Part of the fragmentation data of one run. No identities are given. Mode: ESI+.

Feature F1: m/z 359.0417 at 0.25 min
mz | 359.042 | 269.046 | 199.988 | 204.025 | 255.030 | 301.036 | 315.053 | 257.047 | 132.003 | 271.066
Intensity | 1000 | 246 | 97 | 57 | 57 | 55 | 54 | 39 | 26 | 25

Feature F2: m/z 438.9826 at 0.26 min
mz | 403.007 | 80.947 | 261.007 | 256.822 | 381.009 | 404.015 | 402.929 | 164.929 | 438.985 | 378.754
Intensity | 1000 | 170 | 135 | 117 | 109 | 103 | 65 | 61 | 51 | 49

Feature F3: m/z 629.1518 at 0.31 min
mz | 337.060 | 315.079 | 338.064 | 629.152
Intensity | 1000 | 140 | 131 | 68

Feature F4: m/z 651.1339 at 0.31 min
mz | 315.078 | 359.042 | 651.135 | 360.047 | 316.081 | 403.007 | 337.058 | 269.048
Intensity | 1000 | 854 | 308 | 106 | 64 | 46 | 39 | 35

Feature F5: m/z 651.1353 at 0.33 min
mz | 315.078 | 359.041 | 651.135 | 316.081 | 360.046 | 269.047 | 337.061
Intensity | 1000 | 675 | 203 | 110 | 90 | 34 | 33

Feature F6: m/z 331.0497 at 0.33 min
mz | 331.048 | 287.053 | 243.064 | 269.039 | 305.064 | 225.053 | 199.076 | 201.054 | 203.052 | 288.053
Intensity | 1000 | 279 | 106 | 100 | 98 | 82 | 67 | 61 | 53 | 43

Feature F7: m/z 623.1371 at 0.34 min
mz | 331.047 | 540.005 | 623.135 | 287.055 | 349.058 | 332.047 | 337.060 | 333.048 | 393.968 | 477.988
Intensity | 1000 | 504 | 368 | 213 | 190 | 147 | 133 | 118 | 96 | 70

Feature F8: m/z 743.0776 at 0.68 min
mz | 644.006 | 701.073 | 628.833 | 503.068 | 646.017 | 190.973 | 644.989 | 211.040 | 697.941 | 579.936
Intensity | 1000 | 192 | 149 | 133 | 110 | 104 | 104 | 101 | 97 | 84

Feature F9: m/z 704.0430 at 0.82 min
mz | 644.007 | 646.023 | 645.016 | 362.858 | 616.844
Intensity | 1000 | 141 | 138 | 42 | 32

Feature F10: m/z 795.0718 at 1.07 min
mz | 644.018 | 645.013 | 174.053 | 580.834 | 729.970 | 537.831 | 622.023 | 682.768 | 644.786 | 694.759
Intensity | 1000 | 206 | 154 | 73 | 66 | 59 | 56 | 56 | 54 | 54

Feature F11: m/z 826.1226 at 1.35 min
mz | 622.028 | 205.096 | 623.031 | 188.066 | 694.531 | 700.975 | 516.545 | 764.565 | 555.792 | 310.005
Intensity | 1000 | 773 | 300 | 258 | 115 | 98 | 87 | 84 | 81 | 78

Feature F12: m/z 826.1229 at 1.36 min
mz | 622.030 | 188.071 | 205.092 | 623.035 | 160.078 | 190.079 | 292.918 | 705.991 | 480.849 | 189.067
Intensity | 1000 | 252 | 217 | 199 | 104 | 77 | 77 | 77 | 73 | 71

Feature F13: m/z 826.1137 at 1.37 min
mz | 622.029 | 205.096 | 188.071 | 623.046 | 189.071 | 624.052 | 285.003 | 440.079 | 624.005 | 772.785
Intensity | 1000 | 316 | 289 | 127 | 116 | 74 | 69 | 67 | 67 | 67

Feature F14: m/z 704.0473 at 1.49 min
mz | 644.014 | 645.022 | 429.900 | 494.975 | 602.953 | 643.943 | 646.017 | 249.068 | 312.942 | 83.022
Intensity | 1000 | 268 | 73 | 73 | 71 | 69 | 67 | 65 | 65 | 59

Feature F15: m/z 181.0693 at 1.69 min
mz | 181.069 | 124.050 | 141.958 | 146.958 | 139.963 | 114.934
Intensity | 1000 | 182 | 182 | 95 | 92 | 61

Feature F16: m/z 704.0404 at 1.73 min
mz | 644.013 | 645.011 | 646.003 | 448.863 | 433.996 | 175.022 | 86.099 | 591.920 | 562.619 | 647.022
Intensity | 1000 | 234 | 122 | 72 | 70 | 64 | 62 | 58 | 56 | 50

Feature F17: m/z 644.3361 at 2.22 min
mz | 644.339 | 636.334 | 559.987 | 529.770 | 140.068 | 462.966 | 635.831 | 230.108 | 288.919 | 579.451
Intensity | 1000 | 253 | 243 | 218 | 208 | 198 | 198 | 188 | 183 | 178

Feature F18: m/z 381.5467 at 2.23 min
mz | 86.097 | 358.231 | 357.722 | 157.131 | 316.107 | 139.101 | 239.162 | 259.076 | 232.940 | 187.110
Intensity | 1000 | 456 | 387 | 260 | 183 | 119 | 106 | 106 | 101 | 98

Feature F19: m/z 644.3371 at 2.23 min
mz | 119.081 | 644.331 | 408.876 | 329.131 | 230.107 | 445.076 | 599.302 | 411.024 | 558.018 | 517.998
Intensity | 1000 | 804 | 785 | 765 | 686 | 686 | 588 | 569 | 569 | 549

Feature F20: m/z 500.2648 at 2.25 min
mz | 500.264 | 494.945 | 120.077 | 172.070 | 101.067 | 372.186 | 428.747 | 86.092 | 336.170 | 229.086
Intensity | 1000 | 203 | 151 | 149 | 131 | 126 | 111 | 109 | 109 | 106

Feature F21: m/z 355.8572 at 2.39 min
mz | 355.858 | 120.081 | 304.016 | 181.019 | 244.146 | 262.983 | 224.919 | 305.029 | 276.138 | 288.167
Intensity | 1000 | 395 | 238 | 215 | 138 | 110 | 97 | 97 | 94 | 94

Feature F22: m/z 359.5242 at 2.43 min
mz | 120.079 | 210.122 | 175.120 | 353.852 | 329.665 | 322.188 | 195.110 | 254.159 | 86.060 | 170.110
Intensity | 1000 | 896 | 391 | 230 | 213 | 207 | 167 | 164 | 154 | 137

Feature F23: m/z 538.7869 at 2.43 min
mz | 538.784 | 472.987 | 341.086 | 171.080 | 536.291 | 486.213 | 155.080 | 157.108 | 159.092 | 254.036
Intensity | 1000 | 79 | 77 | 69 | 69 | 63 | 60 | 60 | 56 | 56

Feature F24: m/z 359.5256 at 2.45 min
mz | 120.079 | 210.123 | 175.116 | 353.855 | 322.183 | 199.063 | 245.123 | 152.108 | 254.157 | 186.116
Intensity | 1000 | 350 | 268 | 137 | 128 | 105 | 102 | 99 | 89 | 85

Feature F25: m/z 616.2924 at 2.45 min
mz | 608.344 | 610.953 | 610.629 | 187.068 | 534.788 | 159.073 | 274.102 | 290.932 | 540.013 | 232.980
Intensity | 1000 | 924 | 819 | 762 | 657 | 628 | 619 | 505 | 476 | 448

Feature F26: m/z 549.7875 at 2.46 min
mz | 549.789 | 110.070 | 296.148 | 175.116 | 324.140 | 216.100 | 316.123 | 170.059 | 159.090 | 271.177
Intensity | 1000 | 135 | 117 | 95 | 90 | 57 | 50 | 50 | 48 | 46

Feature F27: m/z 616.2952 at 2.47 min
mz | 187.070 | 145.060 | 609.325 | 378.237 | 616.294 | 610.618 | 329.195 | 608.338 | 610.314 | 160.084
Intensity | 1000 | 659 | 630 | 536 | 522 | 420 | 377 | 362 | 362 | 355

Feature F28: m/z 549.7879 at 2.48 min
mz | 549.791 | 110.070 | 296.150 | 324.143 | 271.181 | 175.115 | 297.145 | 506.288 | 159.090 | 435.177
Intensity | 1000 | 345 | 112 | 75 | 62 | 49 | 47 | 43 | 40 | 37

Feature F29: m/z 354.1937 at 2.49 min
mz | 120.080 | 210.120 | 322.183 | 254.155 | 175.119 | 264.160 | 157.098 | 121.081 | 195.111 | 176.108
Intensity | 1000 | 310 | 244 | 223 | 198 | 192 | 148 | 146 | 140 | 139

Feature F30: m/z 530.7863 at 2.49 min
mz | 530.787 | 175.121 | 157.106 | 86.094 | 314.989 | 445.280 | 158.140 | 467.969 | 521.792 | 522.769
Intensity | 1000 | 85 | 72 | 68 | 58 | 53 | 52 | 48 | 48 | 47

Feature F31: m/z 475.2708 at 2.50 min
mz | 413.898 | 414.231 | 357.720 | 185.127 | 157.132 | 86.096 | 183.149 | 358.221 | 175.118 | 414.898
Intensity | 1000 | 780 | 338 | 226 | 198 | 184 | 145 | 101 | 76 | 52

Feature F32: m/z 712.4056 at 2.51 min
mz | 712.405 | 620.338 | 620.849 | 621.348 | 157.131 | 491.777 | 655.867 | 627.006 | 560.911 | 357.699
Intensity | 1000 | 102 | 77 | 68 | 63 | 63 | 53 | 51 | 48 | 45

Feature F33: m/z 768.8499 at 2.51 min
mz | 768.848 | 645.335 | 758.420 | 445.249 | 574.285 | 187.070 | 646.333 | 460.163 | 274.100 | 676.315
Intensity | 1000 | 322 | 189 | 159 | 145 | 124 | 117 | 111 | 91 | 70

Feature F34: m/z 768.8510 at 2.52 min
mz | 768.852 | 645.332 | 445.250 | 187.067 | 758.409 | 574.300 | 759.423 | 274.103 | 313.114 | 331.120
Intensity | 1000 | 253 | 188 | 133 | 104 | 103 | 81 | 75 | 68 | 62

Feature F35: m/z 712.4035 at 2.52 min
mz | 712.406 | 201.123 | 620.349 | 665.609 | 282.193 | 661.357 | 210.106 | 509.597 | 595.355 | 211.143
Intensity | 1000 | 132 | 128 | 98 | 79 | 79 | 77 | 77 | 75 | 73

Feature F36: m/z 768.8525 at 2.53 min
mz | 768.849 | 645.334 | 445.247 | 759.849 | 765.558 | 675.821 | 187.069 | 758.413 | 574.289 | 759.417
Intensity | 1000 | 184 | 90 | 80 | 77 | 76 | 72 | 72 | 69 | 69

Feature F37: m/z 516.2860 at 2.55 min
mz | 516.287 | 120.078 | 129.106 | 157.096 | 186.128 | 257.169 | 181.096 | 275.166 | 514.021 | 474.300
Intensity | 1000 | 330 | 307 | 250 | 200 | 193 | 187 | 177 | 157 | 147

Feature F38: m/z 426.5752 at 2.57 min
mz | 120.081 | 285.133 | 350.225 | 110.070 | 414.191 | 257.139 | 227.115 | 421.236 | 267.148 | 226.150
Intensity | 1000 | 882 | 773 | 681 | 475 | 437 | 332 | 269 | 256 | 252

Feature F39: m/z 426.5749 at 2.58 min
mz | 110.071 | 120.079 | 285.132 | 414.197 | 257.138 | 212.119 | 350.230 | 358.866 | 295.146 | 111.076
Intensity | 1000 | 845 | 713 | 694 | 536 | 457 | 347 | 309 | 264 | 234

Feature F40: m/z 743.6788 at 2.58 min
mz | 743.676 | 680.846 | 210.149 | 230.076 | 680.340 | 742.043 | 419.237 | 701.950 | 223.186 | 166.057
Intensity | 1000 | 427 | 348 | 326 | 298 | 298 | 275 | 264 | 253 | 242

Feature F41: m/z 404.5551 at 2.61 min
mz | 288.203 | 251.148 | 401.285 | 223.153 | 166.060 | 175.118 | 234.122 | 173.126 | 86.097 | 327.153
Intensity | 1000 | 603 | 517 | 369 | 320 | 308 | 277 | 211 | 209 | 189

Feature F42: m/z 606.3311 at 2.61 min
mz | 606.333 | 251.150 | 166.057 | 234.123 | 549.784 | 242.133 | 550.298 | 566.301 | 288.113 | 324.143
Intensity | 1000 | 262 | 200 | 167 | 162 | 81 | 76 | 64 | 61 | 61

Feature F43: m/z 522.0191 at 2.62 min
mz | 173.127 | 201.124 | 86.098 | 173.091 | 201.087 | 272.159 | 522.021 | 128.107 | 87.100 | 202.134
Intensity | 1000 | 546 | 334 | 244 | 184 | 140 | 138 | 116 | 113 | 97

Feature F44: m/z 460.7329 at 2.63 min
mz | 263.138 | 460.732 | 264.143 | 378.190 | 185.091 | 350.168 | 320.667 | 369.185 | 157.105 | 451.719
Intensity | 1000 | 331 | 246 | 189 | 178 | 160 | 154 | 116 | 96 | 81

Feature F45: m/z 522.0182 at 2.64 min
mz | 173.128 | 201.124 | 319.190 | 86.097 | 175.120 | 304.675 | 132.985 | 301.132 | 201.081 | 416.761
Intensity | 1000 | 333 | 274 | 262 | 244 | 238 | 232 | 226 | 214 | 208

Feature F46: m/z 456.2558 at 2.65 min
mz | 408.240 | 408.911 | 169.094 | 141.101 | 145.059 | 450.258 | 117.064 | 214.117 | 86.100 | 186.123
Intensity | 1000 | 155 | 106 | 82 | 71 | 48 | 43 | 40 | 39 | 39

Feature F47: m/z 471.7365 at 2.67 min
mz | 86.096 | 132.100 | 324.151 | 296.147 | 435.178 | 245.183 | 110.072 | 306.113 | 159.089 | 133.104
Intensity | 1000 | 717 | 240 | 185 | 143 | 120 | 96 | 91 | 87 | 81

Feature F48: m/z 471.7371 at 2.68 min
mz | 86.096 | 132.101 | 324.147 | 245.185 | 296.147 | 397.184 | 406.197 | 456.710 | 435.184 | 349.652
Intensity | 1000 | 929 | 250 | 201 | 158 | 123 | 104 | 100 | 92 | 89

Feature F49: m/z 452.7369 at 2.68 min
mz | 263.137 | 264.143 | 452.738 | 350.167 | 120.079 | 237.134 | 408.231 | 254.162 | 361.198 | 155.079
Intensity | 1000 | 219 | 198 | 129 | 127 | 124 | 121 | 111 | 86 | 83

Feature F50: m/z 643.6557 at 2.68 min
mz | 173.126 | 201.122 | 643.651 | 86.096 | 514.291 | 402.200 | 223.150 | 174.132 | 481.781 | 202.128
Intensity | 1000 | 675 | 482 | 377 | 342 | 307 | 298 | 272 | 263 | 254

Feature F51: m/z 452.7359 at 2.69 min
mz | 263.139 | 452.736 | 321.677 | 443.733 | 350.169 | 370.191 | 408.230 | 322.166 | 361.188 | 444.751
Intensity | 1000 | 285 | 173 | 141 | 125 | 118 | 110 | 76 | 63 | 57

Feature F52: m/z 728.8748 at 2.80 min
mz | 728.874 | 561.966 | 127.047 | 240.131 | 605.641 | 653.023 | 685.852 | 449.226 | 533.285 | 216.105
Intensity | 1000 | 115 | 112 | 103 | 87 | 67 | 67 | 65 | 64 | 62

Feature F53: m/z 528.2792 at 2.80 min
mz | 86.097 | 132.100 | 251.152 | 437.230 | 453.732 | 234.122 | 397.183 | 454.226 | 246.189 | 406.187
Intensity | 1000 | 917 | 754 | 595 | 550 | 391 | 384 | 284 | 256 | 249

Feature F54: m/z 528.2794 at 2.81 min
mz | 86.096 | 132.100 | 245.184 | 453.726 | 251.148 | 406.189 | 397.186 | 437.226 | 454.230 | 462.732
Intensity | 1000 | 608 | 357 | 223 | 179 | 165 | 140 | 140 | 138 | 112

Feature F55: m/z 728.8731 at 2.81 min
mz | 728.869 | 724.363 | 172.069 | 541.288 | 254.153 | 85.048 | 480.221 | 546.779 | 550.800 | 450.270
Intensity | 1000 | 106 | 103 | 86 | 81 | 78 | 78 | 78 | 76 | 75

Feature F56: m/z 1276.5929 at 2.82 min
mz | 1276.589 | 1169.506 | 1048.455 | 344.181 | 471.186 | 1171.571 | 1019.607 | 1048.955 | 1273.835 | 1161.025
Intensity | 1000 | 191 | 125 | 119 | 107 | 68 | 63 | 63 | 55 | 53

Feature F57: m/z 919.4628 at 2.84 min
mz | 919.458 | 273.130 | 707.354 | 765.434 | 709.898 | 545.052 | 823.096 | 174.087 | 641.444 | 913.784
Intensity | 1000 | 363 | 242 | 242 | 237 | 227 | 212 | 192 | 192 | 192

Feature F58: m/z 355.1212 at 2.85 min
mz | 355.120 | 297.146 | 296.144 | 149.070 | 282.126 | 196.916 | 293.176 | 162.075 | 330.915 | 294.971
Intensity | 1000 | 562 | 447 | 259 | 208 | 133 | 127 | 124 | 124 | 115

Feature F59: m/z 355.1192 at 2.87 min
mz | 355.121 | 297.144 | 282.122 | 298.149 | 281.114 | 205.019 | 149.074 | 219.074 | 234.104 | 267.096
Intensity | 1000 | 317 | 190 | 170 | 126 | 54 | 53 | 53 | 51 | 47

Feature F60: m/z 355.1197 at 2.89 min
mz | 355.119 | 282.121 | 297.149 | 296.137 | 279.137 | 280.109 | 134.963 | 282.015 | 205.014 | 266.004
Intensity | 1000 | 482 | 437 | 256 | 195 | 128 | 103 | 103 | 100 | 100

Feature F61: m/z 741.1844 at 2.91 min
mz | 538.298 | 120.081 | 685.372 | 700.834 | 738.186 | 686.378 | 338.189 | 121.081 | 451.275 | 738.461
Intensity | 1000 | 980 | 380 | 327 | 327 | 287 | 264 | 244 | 234 | 234

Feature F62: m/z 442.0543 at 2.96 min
mz | 182.062 | 151.096 | 362.096 | 183.073 | 152.051 | 378.959 | 297.149 | 265.147 | 362.064 | 211.108
Intensity | 1000 | 130 | 130 | 96 | 61 | 54 | 49 | 48 | 48 | 45

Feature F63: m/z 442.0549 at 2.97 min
mz | 182.063 | 362.095 | 297.146 | 151.097 | 183.067 | 184.063 | 282.120 | 249.096 | 272.026 | 227.114
Intensity | 1000 | 296 | 179 | 165 | 128 | 116 | 79 | 69 | 68 | 63

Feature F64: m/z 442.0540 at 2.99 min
mz | 182.061 | 362.099 | 282.127 | 328.112 | 283.118 | 296.054 | 289.016 | 399.071 | 181.951 | 151.104
Intensity | 1000 | 355 | 199 | 164 | 145 | 102 | 99 | 94 | 89 | 86

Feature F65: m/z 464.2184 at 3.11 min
mz | 464.219 | 288.159 | 297.122 | 298.130 | 332.168 | 319.244 | 122.093 | 203.069 | 430.288 | 202.021
Intensity | 1000 | 249 | 212 | 78 | 70 | 65 | 53 | 53 | 51 | 47

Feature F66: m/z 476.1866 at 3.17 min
mz | 300.159 | 476.191 | 215.070 | 474.207 | 461.039 | 181.003 | 187.070 | 221.084 | 301.156 | 259.135
Intensity | 1000 | 229 | 197 | 92 | 90 | 84 | 82 | 72 | 70 | 68

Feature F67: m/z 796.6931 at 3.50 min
mz | 796.693 | 792.956 | 299.177 | 86.093 | 792.699 | 792.436 | 282.144 | 475.247 | 792.182 | 367.236
Intensity | 1000 | 386 | 379 | 372 | 372 | 312 | 301 | 301 | 290 | 264

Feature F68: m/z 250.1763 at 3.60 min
mz | 250.177 | 122.992 | 232.079 | 223.089 | 222.966 | 197.022 | 172.007 | 176.891 | 203.127 | 209.113
Intensity | 1000 | 96 | 90 | 83 | 58 | 53 | 50 | 45 | 45 | 36

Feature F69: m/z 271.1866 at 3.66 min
mz | 271.187 | 255.158 | 83.021 | 244.754 | 201.046 | 243.050 | 265.169 | 255.129 | 246.958 | 212.130
Intensity | 1000 | 127 | 49 | 49 | 48 | 48 | 42 | 41 | 39 | 35

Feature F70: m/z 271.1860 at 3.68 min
mz | 271.188 | 256.260 | 98.061 | 205.016 | 149.092
Intensity | 1000 | 421 | 276 | 204 | 191

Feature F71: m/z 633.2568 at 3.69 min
mz | 633.260 | 299.140 | 429.166 | 427.143 | 300.139 | 430.170 | 301.116 | 327.134 | 218.097 | 286.136
Intensity | 1000 | 406 | 115 | 99 | 77 | 57 | 47 | 44 | 41 | 40

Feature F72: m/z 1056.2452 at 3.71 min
mz | 1056.247 | 1009.595 | 1008.165 | 1054.403 | 86.096 | 978.737 | 1009.366 | 274.090 | 1042.747 | 120.080
Intensity | 1000 | 328 | 266 | 221 | 218 | 218 | 208 | 205 | 205 | 185

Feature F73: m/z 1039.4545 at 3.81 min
mz | 531.220 | 532.229 | 1036.999 | 355.192 | 533.213 | 833.298 | 584.123 | 83.020 | 966.591 | 863.996
Intensity | 1000 | 274 | 113 | 101 | 94 | 94 | 81 | 70 | 66 | 64

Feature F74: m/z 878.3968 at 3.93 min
mz | 308.125 | 593.261 | 309.126 | 326.133 | 800.700 | 594.248 | 595.272 | 126.052 | 135.005 | 350.158
Intensity | 1000 | 224 | 138 | 107 | 57 | 50 | 38 | 37 | 37 | 37

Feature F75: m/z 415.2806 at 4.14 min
mz | 415.285 | 377.082 | 179.179 | 177.124 | 413.224 | 357.266 | 147.070 | 226.168 | 262.071 | 337.054
Intensity | 1000 | 161 | 107 | 104 | 104 | 101 | 99 | 93 | 85 | 79

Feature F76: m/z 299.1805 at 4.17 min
mz | 299.181 | 103.078 | 171.221 | 262.188 | 258.873 | 241.888 | 240.899
Intensity | 1000 | 67 | 65 | 63 | 61 | 40 | 36

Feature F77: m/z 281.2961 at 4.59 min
mz | 281.295 | 161.133 | 139.105 | 90.974 | 156.107 | 124.899 | 174.895 | 156.174 | 180.871 | 215.098
Intensity | 1000 | 109 | 87 | 79 | 69 | 67 | 67 | 55 | 52 | 47

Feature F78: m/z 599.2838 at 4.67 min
mz | 313.153 | 314.165 | 87.041 | 561.223 | 299.128 | 425.066 | 227.053 | 319.226 | 423.840 | 439.279
Intensity | 1000 | 434 | 122 | 106 | 100 | 100 | 89 | 89 | 89 | 89

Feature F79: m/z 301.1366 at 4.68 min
mz | 219.140 | 109.102 | 214.851 | 281.242 | 244.860 | 223.215 | 246.083 | 265.252 | 260.882
Intensity | 1000 | 953 | 619 | 619 | 595 | 547 | 547 | 500 | 405

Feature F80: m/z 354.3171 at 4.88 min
mz | 331.300 | 313.291 | 354.321 | 131.089 | 332.307 | 113.068 | 127.092 | 280.922 | 338.339 | 127.142
Intensity | 1000 | 689 | 577 | 224 | 208 | 179 | 144 | 141 | 131 | 125

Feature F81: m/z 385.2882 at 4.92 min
mz | 385.290 | 369.172 | 287.110 | 163.989 | 209.113 | 327.266 | 255.012 | 367.423 | 351.273 | 383.286
Intensity | 1000 | 125 | 97 | 92 | 90 | 90 | 84 | 84 | 74 | 72

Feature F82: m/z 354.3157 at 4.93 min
mz | 331.300 | 313.288 | 332.306 | 99.064 | 77.006 | 349.311 | 131.086 | 314.294 | 95.014 | 197.229
Intensity | 1000 | 266 | 215 | 171 | 166 | 166 | 144 | 125 | 111 | 111

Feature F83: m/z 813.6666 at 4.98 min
mz | 184.070 | 184.038 | 186.075 | 185.128 | 769.863 | 549.735 | 321.232 | 104.103 | 712.675 | 764.986
Intensity | 1000 | 60 | 56 | 55 | 54 | 48 | 43 | 42 | 42 | 42

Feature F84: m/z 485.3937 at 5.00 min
mz | 199.167 | 211.175 | 299.252 | 219.152 | 215.145 | 325.233 | 447.344 | 377.265 | 121.100 | 163.137
Intensity | 1000 | 895 | 754 | 737 | 667 | 667 | 667 | 614 | 579 | 579

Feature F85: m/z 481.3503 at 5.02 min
mz | 481.350 | 339.251 | 405.334 | 237.186 | 287.150 | 290.227 | 299.133 | 337.306 | 234.107 | 307.212
Intensity | 1000 | 315 | 153 | 141 | 131 | 125 | 119 | 116 | 113 | 113

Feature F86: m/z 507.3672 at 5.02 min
mz | 507.369 | 505.351 | 339.250 | 317.201 | 319.230 | 429.093 | 191.182 | 126.129 | 353.194 | 368.837
Intensity | 1000 | 541 | 236 | 184 | 151 | 130 | 124 | 118 | 115 | 115

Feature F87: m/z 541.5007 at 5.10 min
mz | 541.500 | 231.068 | 200.101 | 238.122 | 338.000 | 440.164 | 131.085 | 523.476 | 279.225 | 391.197
Intensity | 1000 | 203 | 150 | 140 | 140 | 140 | 126 | 126 | 116 | 113

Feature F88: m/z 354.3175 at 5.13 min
mz | 331.298 | 354.317 | 113.078 | 313.290 | 332.305 | 166.099 | 214.150 | 129.070 | 349.333 | 161.097
Intensity | 1000 | 720 | 691 | 598 | 495 | 201 | 201 | 196 | 196 | 187

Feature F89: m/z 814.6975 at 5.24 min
mz | 184.072 | 814.691
Intensity | 1000 | 106

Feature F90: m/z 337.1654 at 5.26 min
mz | 337.167 | 185.007 | 189.008 | 170.993 | 225.036 | 239.064 | 211.027 | 198.998 | 335.301 | 224.128
Intensity | 1000 | 295 | 280 | 231 | 199 | 173 | 171 | 167 | 141 | 117

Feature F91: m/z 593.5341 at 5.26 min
mz | 593.532 | 575.525 | 576.526 | 577.526 | 295.282 | 279.230 | 323.228 | 590.438 | 191.139 | 263.241
Intensity | 1000 | 356 | 169 | 50 | 49 | 48 | 46 | 42 | 41 | 41

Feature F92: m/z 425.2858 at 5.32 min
mz | 425.290 | 387.322 | 377.343 | 80.950 | 345.295 | 421.260 | 407.336 | 196.861 | 83.084 | 284.815
Intensity | 1000 | 149 | 138 | 129 | 108 | 67 | 63 | 62 | 60 | 58

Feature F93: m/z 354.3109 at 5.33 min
mz | 331.303 | 313.293 | 77.005 | 314.294 | 139.148 | 332.298 | 117.072 | 113.079 | 349.336 | 287.036
Intensity | 1000 | 626 | 247 | 172 | 138 | 118 | 111 | 109 | 103 | 96

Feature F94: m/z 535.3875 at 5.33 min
mz | 339.250 | 533.390 | 193.155 | 521.434 | 340.252 | 391.354 | 497.282 | 519.409 | 284.027 | 191.180
Intensity | 1000 | 359 | 243 | 224 | 217 | 191 | 174 | 171 | 141 | 138

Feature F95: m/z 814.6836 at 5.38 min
mz | 184.071 | 814.688
Intensity | 1000 | 150

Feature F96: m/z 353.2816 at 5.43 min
mz | 331.305 | 313.284 | 332.308 | 75.027 | 95.016 | 351.294 | 176.998 | 113.099 | 329.284 | 261.224
Intensity | 1000 | 727 | 525 | 384 | 379 | 308 | 247 | 242 | 242 | 217

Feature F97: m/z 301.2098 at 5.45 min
mz | 301.212 | 258.249 | 276.256 | 107.086 | 290.708 | 141.124 | 143.109 | 299.152 | 117.086 | 139.116
Intensity | 1000 | 120 | 109 | 80 | 77 | 66 | 66 | 64 | 61 | 59

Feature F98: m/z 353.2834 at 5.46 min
mz | 331.301 | 313.290 | 113.078 | 295.281 | 143.086 | 109.063 | 351.251 | 131.083 | 331.183 | 313.162
Intensity | 1000 | 284 | 272 | 235 | 195 | 140 | 138 | 135 | 126 | 123

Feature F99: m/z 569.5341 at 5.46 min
mz | 569.532 | 551.523 | 567.394 | 295.278 | 317.253 | 533.291 | 566.438 | 566.568 | 283.278 | 531.426
Intensity | 1000 | 88 | 39 | 31 | 28 | 27 | 22 | 22 | 22 | 22

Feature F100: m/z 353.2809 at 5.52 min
mz | 331.304 | 353.277 | 313.294 | 295.281 | 135.083 | 201.171 | 113.078 | 253.107 | 149.097 | 162.097
Intensity | 1000 | 634 | 458 | 182 | 150 | 109 | 104 | 101 | 95 | 95

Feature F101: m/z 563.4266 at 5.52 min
mz | 563.428 | 339.249 | 340.252 | 561.415 | 265.250 | 310.312 | 282.276 | 247.242 | 341.253 | 309.331
Intensity | 1000 | 879 | 111 | 96 | 66 | 59 | 59 | 36 | 35 | 30

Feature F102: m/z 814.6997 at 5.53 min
mz | 184.071 | 814.690 | 185.076 | 810.646
Intensity | 1000 | 132 | 113 | 35

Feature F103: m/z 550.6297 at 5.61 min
mz | 550.633 | 301.969 | 547.374 | 235.074 | 217.199 | 403.091 | 221.070 | 547.302 | 339.139 | 429.334
Intensity | 1000 | 158 | 148 | 145 | 119 | 119 | 116 | 113 | 110 | 106

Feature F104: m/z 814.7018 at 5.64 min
mz | 184.071 | 185.076
Intensity | 1000 | 100

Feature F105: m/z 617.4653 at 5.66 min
mz | 617.472 | 615.462 | 540.001 | 393.972 | 331.949 | 247.926 | 281.245 | 455.987 | 477.987 | 113.100
Intensity | 1000 | 765 | 322 | 219 | 195 | 167 | 162 | 154 | 140 | 136

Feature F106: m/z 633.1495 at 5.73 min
mz | 633.147 | 373.101 | 223.063 | 631.449 | 357.063 | 446.114 | 555.435 | 225.058 | 287.237 | 335.214
Intensity | 1000 | 125 | 77 | 56 | 51 | 48 | 47 | 41 | 40 | 39

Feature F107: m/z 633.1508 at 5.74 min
mz | 633.150 | 357.070 | 371.107 | 356.068 | 373.097 | 223.060 | 631.440 | 297.080 | 630.225 | 109.102
Intensity | 1000 | 108 | 65 | 56 | 55 | 49 | 44 | 41 | 38 | 30

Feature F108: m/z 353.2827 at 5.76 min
mz | 353.278 | 331.307 | 147.083 | 121.066 | 289.896 | 313.295 | 111.058 | 351.277 | 261.034 | 324.102
Intensity | 1000 | 172 | 116 | 106 | 72 | 59 | 58 | 58 | 56 | 50

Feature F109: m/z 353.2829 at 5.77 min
mz | 353.283 | 117.073 | 331.296 | 295.280 | 313.285 | 155.125 | 315.298 | 77.005 | 101.042 | 324.111
Intensity | 1000 | 111 | 111 | 91 | 78 | 62 | 60 | 58 | 58 | 58

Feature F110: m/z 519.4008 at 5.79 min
mz | 239.159 | 519.403 | 303.225 | 517.389 | 304.232 | 240.163 | 237.148
Intensity | 1000 | 902 | 262 | 192 | 89 | 72 | 64

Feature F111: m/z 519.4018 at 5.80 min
mz | 239.160 | 519.402 | 240.164 | 303.230 | 517.385 | 237.146 | 304.234
Intensity | 1000 | 979 | 129 | 128 | 109 | 43 | 36

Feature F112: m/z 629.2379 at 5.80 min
mz | 331.100 | 629.229 | 343.100 | 332.102 | 626.399 | 371.112 | 627.466 | 225.067 | 225.048 | 95.970
Intensity | 1000 | 429 | 398 | 365 | 119 | 105 | 103 | 99 | 94 | 88

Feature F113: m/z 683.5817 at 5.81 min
mz | 353.284 | 651.213 | 354.284 | 641.186 | 643.179 | 537.137 | 262.151 | 665.358 | 666.187 | 256.047
Intensity | 1000 | 535 | 362 | 301 | 216 | 170 | 164 | 146 | 125 | 119

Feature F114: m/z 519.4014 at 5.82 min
mz | 239.159 | 519.402 | 303.229 | 240.162 | 517.389 | 503.408 | 505.420 | 391.360 | 265.172 | 179.171
Intensity | 1000 | 748 | 275 | 243 | 132 | 111 | 101 | 71 | 50 | 48

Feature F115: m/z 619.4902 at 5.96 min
mz | 619.492 | 617.479 | 540.009 | 339.250 | 558.010 | 289.937 | 616.466 | 506.751 | 337.237 | 475.992
Intensity | 1000 | 206 | 81 | 76 | 69 | 66 | 61 | 47 | 46 | 46

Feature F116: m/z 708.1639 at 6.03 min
mz | 708.169 | 198.860 | 531.279 | 353.810 | 544.933 | 518.672 | 544.410 | 542.865 | 362.018 | 190.902
Intensity | 1000 | 331 | 189 | 172 | 172 | 167 | 163 | 154 | 150 | 145

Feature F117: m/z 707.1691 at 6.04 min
mz | 707.167 | 224.067 | 446.119 | 447.116 | 268.987 | 216.918 | 355.074 | 445.113 | 449.104 | 373.098
Intensity | 1000 | 42 | 41 | 41 | 37 | 36 | 33 | 33 | 31 | 30

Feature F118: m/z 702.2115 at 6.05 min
mz | 355.066 | 371.102 | 429.091 | 281.051 | 341.020 | 372.105 | 299.057 | 430.097 | 184.070 | 225.039
Intensity | 1000 | 674 | 542 | 417 | 403 | 355 | 348 | 348 | 330 | 326

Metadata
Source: Homo sapiens
Instrument: maXis
Preparation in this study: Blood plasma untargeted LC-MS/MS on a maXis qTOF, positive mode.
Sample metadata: material: blood plasma; time: 120 min after dosing; treatment: probe drugs (omeprazole, dextromethorphan, caffeine, midazolam); clinical group: after antibiotics; method: LC-MS/MS positive mode maXis
Data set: INN - Drug Metabolism Blood
Tags: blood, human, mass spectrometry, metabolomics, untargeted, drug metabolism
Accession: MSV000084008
